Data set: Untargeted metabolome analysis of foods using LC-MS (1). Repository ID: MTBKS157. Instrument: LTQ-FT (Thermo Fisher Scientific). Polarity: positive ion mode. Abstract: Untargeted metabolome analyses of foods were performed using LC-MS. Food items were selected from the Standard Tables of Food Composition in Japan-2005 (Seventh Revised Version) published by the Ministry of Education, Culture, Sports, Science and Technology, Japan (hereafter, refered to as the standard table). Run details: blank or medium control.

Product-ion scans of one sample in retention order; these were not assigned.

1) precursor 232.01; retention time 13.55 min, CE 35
# m/z,abundance
231.75,2
213.74,4
209.13,5
190.88,100
187.71,4

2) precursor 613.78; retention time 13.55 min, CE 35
# m/z,abundance
586.12,97
581.81,61
567.06,100
415.43,40
202.35,36

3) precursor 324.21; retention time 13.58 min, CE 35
# m/z,abundance
268.16,100
212.18,3

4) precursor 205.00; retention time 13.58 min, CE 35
# m/z,abundance
186.96,13
182.22,2
176.96,11
172.95,100
160.82,4
158.90,75
149.02,17
132.89,16
104.84,2

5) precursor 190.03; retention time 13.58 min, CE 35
# m/z,abundance
172.98,15
157.90,100
101.03,8

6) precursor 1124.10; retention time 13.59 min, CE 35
# m/z,abundance
1124.14,22
1071.18,59
891.14,100

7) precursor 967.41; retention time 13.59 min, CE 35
# m/z,abundance
946.83,42
923.77,26
915.28,12
909.73,18
885.04,15
805.46,100

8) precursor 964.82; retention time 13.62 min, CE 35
# m/z,abundance
462.52,100

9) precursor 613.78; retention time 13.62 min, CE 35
# m/z,abundance
596.62,84
592.82,100
571.93,83
455.39,23
432.19,22
348.17,39
296.12,51
223.02,13
218.91,21

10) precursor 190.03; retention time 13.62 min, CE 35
# m/z,abundance
175.07,2
172.95,3
172.04,11
168.97,14
157.96,100
148.97,13
144.95,2
84.35,2

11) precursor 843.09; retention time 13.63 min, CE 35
# m/z,abundance
796.46,25
774.22,100
721.32,32
450.09,15

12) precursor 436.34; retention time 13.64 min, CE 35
# m/z,abundance
426.76,7
405.21,3
394.39,4
390.97,100
325.63,3
260.43,3
178.70,4
167.08,3

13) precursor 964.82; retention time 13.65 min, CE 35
# m/z,abundance
936.48,100
674.13,92

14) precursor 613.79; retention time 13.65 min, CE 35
# m/z,abundance
598.84,100
571.51,63
315.02,20

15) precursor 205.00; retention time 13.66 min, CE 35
# m/z,abundance
194.25,5
192.86,11
186.97,14
181.83,6
177.13,5
172.81,100
162.95,5
160.89,9
158.85,57
145.06,9
142.83,2
134.00,3
132.98,7
121.03,9

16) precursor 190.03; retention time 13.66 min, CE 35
# m/z,abundance
172.95,5
172.07,7
169.00,3
159.24,3
157.95,100
148.92,10
144.95,4

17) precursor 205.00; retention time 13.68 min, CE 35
# m/z,abundance
192.88,2
190.56,6
187.13,24
181.57,6
176.92,17
172.91,100
163.92,16
162.41,3
160.87,11
158.98,75
144.90,3
134.98,3
114.73,3
95.28,3

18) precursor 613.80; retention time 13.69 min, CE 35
# m/z,abundance
590.44,85
577.97,35
573.07,28
568.04,100
528.64,43
459.81,51
442.39,13
397.26,42
272.20,14

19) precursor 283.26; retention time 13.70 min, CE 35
# m/z,abundance
280.54,3
266.80,3
265.25,100
262.44,8
255.13,3
247.25,30
241.96,10
241.17,4
240.29,3
237.22,11
233.54,5
225.25,5
221.05,5
185.01,3
182.25,3
176.99,11
169.06,3
163.22,8
148.92,3
137.14,3
135.12,8
133.06,9
123.12,8
120.80,5
111.07,5
108.84,4
94.94,12
88.92,4

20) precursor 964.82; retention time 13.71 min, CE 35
# m/z,abundance
521.30,100

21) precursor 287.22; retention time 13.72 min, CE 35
# m/z,abundance
269.13,100
259.29,19
256.69,8
255.26,31
245.86,35
199.26,41
187.11,34
161.00,10

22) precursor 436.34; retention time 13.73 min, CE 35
# m/z,abundance
404.81,11
401.47,15
392.51,33
391.89,52
391.03,100

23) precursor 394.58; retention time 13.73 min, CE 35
# m/z,abundance
379.86,59
377.42,100
376.50,58
373.65,29
370.71,36
366.21,26
365.30,17
363.61,19
361.77,12
353.27,94
350.10,88
348.95,57
334.90,24
302.17,34
293.27,34
282.67,69
279.65,13
263.21,36
254.21,6
245.99,16
234.84,18
150.90,19

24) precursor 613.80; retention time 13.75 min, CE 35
# m/z,abundance
565.71,100

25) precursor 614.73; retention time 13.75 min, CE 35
# m/z,abundance
614.51,18
606.21,55
590.88,64
556.12,28
524.34,100
521.00,15
438.98,36
416.33,60
398.47,17
381.20,39

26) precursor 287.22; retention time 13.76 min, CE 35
# m/z,abundance
269.98,86
269.32,65
259.31,42
255.39,100
245.95,52
241.32,20
225.18,37
223.20,55
211.23,23
198.96,48
174.67,68
161.01,27
155.17,11
87.05,55

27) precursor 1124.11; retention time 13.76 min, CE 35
# m/z,abundance
860.28,100

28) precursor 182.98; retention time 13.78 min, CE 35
# m/z,abundance
141.82,100

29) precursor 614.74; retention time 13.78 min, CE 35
# m/z,abundance
605.25,35
599.07,29
597.23,85
593.39,90
583.52,100
569.09,73
552.11,78
452.49,13
397.29,27
381.21,43

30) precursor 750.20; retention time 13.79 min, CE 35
# m/z,abundance
732.59,100
